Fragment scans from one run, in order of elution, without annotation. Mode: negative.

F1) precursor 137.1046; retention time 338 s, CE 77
strong (>30%): 137.1047
weak (<5%): 46.0015

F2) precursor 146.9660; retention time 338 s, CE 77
strong (>30%): 61.9884
weak (<5%): 45.9935

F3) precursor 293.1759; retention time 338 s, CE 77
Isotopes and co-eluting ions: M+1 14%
strong (>30%): 236.1055 221.1550 220.1468
medium (5-30%): 192.1155 71.0140
weak (<5%): 293.1770 96.9605

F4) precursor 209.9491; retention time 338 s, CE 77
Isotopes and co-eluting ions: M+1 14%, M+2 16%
strong (>30%): 61.9884
medium (5-30%): 209.9494
weak (<5%): 178.1424 117.8794

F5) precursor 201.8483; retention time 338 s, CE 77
strong (>30%): 61.9885 59.0139
medium (5-30%): 177.9244 60.0172

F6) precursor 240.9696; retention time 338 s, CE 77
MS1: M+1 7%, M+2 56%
strong (>30%): 59.0138
medium (5-30%): 132.0730 64.9387

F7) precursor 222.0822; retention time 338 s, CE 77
strong (>30%): 123.9021 61.9884
medium (5-30%): 66.8850

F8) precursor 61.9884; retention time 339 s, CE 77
strong (>30%): 61.9884
medium (5-30%): 45.9935

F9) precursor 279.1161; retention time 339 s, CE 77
strong (>30%): 137.1046
medium (5-30%): 279.1163 265.9248 242.9834 241.0918 168.8226 112.8876 77.0809

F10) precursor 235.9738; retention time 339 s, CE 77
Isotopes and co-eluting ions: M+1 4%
strong (>30%): 59.0140
medium (5-30%): 192.1164 54.9584

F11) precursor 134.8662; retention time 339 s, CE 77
strong (>30%): 134.8656
weak (<5%): 109.1194 99.9262

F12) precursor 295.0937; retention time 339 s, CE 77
strong (>30%): 137.1046
medium (5-30%): 295.0949 50.9203

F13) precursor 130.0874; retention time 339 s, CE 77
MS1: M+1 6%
strong (>30%): 130.0875

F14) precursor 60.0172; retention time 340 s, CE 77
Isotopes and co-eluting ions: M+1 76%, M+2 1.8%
strong (>30%): 60.0173

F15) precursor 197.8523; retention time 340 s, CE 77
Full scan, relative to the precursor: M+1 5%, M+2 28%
strong (>30%): 61.9884
weak (<5%): 197.8525

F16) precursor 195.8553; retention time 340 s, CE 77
strong (>30%): 61.9884
weak (<5%): 45.9936

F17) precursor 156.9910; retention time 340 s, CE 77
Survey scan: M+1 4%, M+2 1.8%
strong (>30%): 59.0139
medium (5-30%): 116.6503 63.7198 59.8726 45.3421 42.1702

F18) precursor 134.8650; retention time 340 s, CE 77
strong (>30%): 134.8656
weak (<5%): 73.0888

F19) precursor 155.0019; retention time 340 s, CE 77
strong (>30%): 111.0201
medium (5-30%): 119.1909 112.7135 83.2725 57.1109 54.1988 41.9985 41.8286

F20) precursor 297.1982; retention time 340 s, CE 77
strong (>30%): 137.1047
medium (5-30%): 199.9664 143.9872

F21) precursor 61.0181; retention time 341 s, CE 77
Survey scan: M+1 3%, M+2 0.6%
strong (>30%): 61.0181

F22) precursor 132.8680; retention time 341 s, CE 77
strong (>30%): 132.8680
weak (<5%): 72.8465 48.8623 45.7194

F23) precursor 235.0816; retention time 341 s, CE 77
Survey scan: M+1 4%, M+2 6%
strong (>30%): 137.1047 59.0139
medium (5-30%): 88.9404 56.1857

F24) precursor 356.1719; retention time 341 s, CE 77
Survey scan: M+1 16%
strong (>30%): 232.7532 177.3299 168.7559 113.1952 75.3394 69.5891 65.7441 61.1673 53.2982

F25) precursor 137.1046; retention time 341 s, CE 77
strong (>30%): 137.1047
weak (<5%): 137.1495 137.1264 137.0820 137.0773 137.0688 136.8629

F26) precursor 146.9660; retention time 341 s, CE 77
strong (>30%): 61.9884
weak (<5%): 45.9935

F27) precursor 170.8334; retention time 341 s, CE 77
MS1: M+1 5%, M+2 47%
strong (>30%): 170.8334
weak (<5%): 161.8907 157.8266 47.9376

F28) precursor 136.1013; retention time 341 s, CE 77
strong (>30%): 136.1005
weak (<5%): 105.3655 96.5895 66.4855 40.9143 40.0740

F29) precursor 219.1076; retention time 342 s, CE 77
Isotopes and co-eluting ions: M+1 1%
strong (>30%): 137.1046
medium (5-30%): 59.0141

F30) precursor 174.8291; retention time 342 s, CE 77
strong (>30%): 174.8287
medium (5-30%): 170.9274 99.1411 99.1331 57.3113 52.3377 50.8494

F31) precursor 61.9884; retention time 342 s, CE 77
strong (>30%): 61.9884
medium (5-30%): 45.9935

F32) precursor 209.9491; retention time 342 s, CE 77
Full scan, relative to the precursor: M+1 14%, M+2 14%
strong (>30%): 61.9884
medium (5-30%): 209.9496

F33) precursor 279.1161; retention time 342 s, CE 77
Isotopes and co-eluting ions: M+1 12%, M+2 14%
strong (>30%): 137.1045
medium (5-30%): 279.1169 241.2424 62.9308 59.0139

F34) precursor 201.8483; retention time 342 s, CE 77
strong (>30%): 61.9884 59.0139
medium (5-30%): 158.0378 101.0189 60.0173

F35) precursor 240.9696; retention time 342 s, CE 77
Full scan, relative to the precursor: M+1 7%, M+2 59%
strong (>30%): 59.0139
medium (5-30%): 168.4693 132.5461 84.9754 61.5789

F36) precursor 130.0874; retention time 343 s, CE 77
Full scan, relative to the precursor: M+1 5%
strong (>30%): 130.0875
weak (<5%): 130.1279 130.1127 130.0612

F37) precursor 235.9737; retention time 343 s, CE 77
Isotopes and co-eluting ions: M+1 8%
strong (>30%): 59.0139
medium (5-30%): 192.1151 191.9853 177.0922

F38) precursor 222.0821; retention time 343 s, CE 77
strong (>30%): 61.9884
medium (5-30%): 213.1823 140.1759 123.9025

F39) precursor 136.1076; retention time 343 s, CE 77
strong (>30%): 78.5489 74.7042 65.9314 40.2446

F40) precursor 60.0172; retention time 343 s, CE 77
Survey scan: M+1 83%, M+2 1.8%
strong (>30%): 60.0173

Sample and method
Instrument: Thermo Orbitrap Exploris 240
Preparation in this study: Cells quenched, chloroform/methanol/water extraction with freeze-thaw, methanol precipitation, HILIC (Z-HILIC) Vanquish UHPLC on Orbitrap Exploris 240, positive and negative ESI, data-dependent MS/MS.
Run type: pooled QC
This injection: material: Bacterial cells
Title: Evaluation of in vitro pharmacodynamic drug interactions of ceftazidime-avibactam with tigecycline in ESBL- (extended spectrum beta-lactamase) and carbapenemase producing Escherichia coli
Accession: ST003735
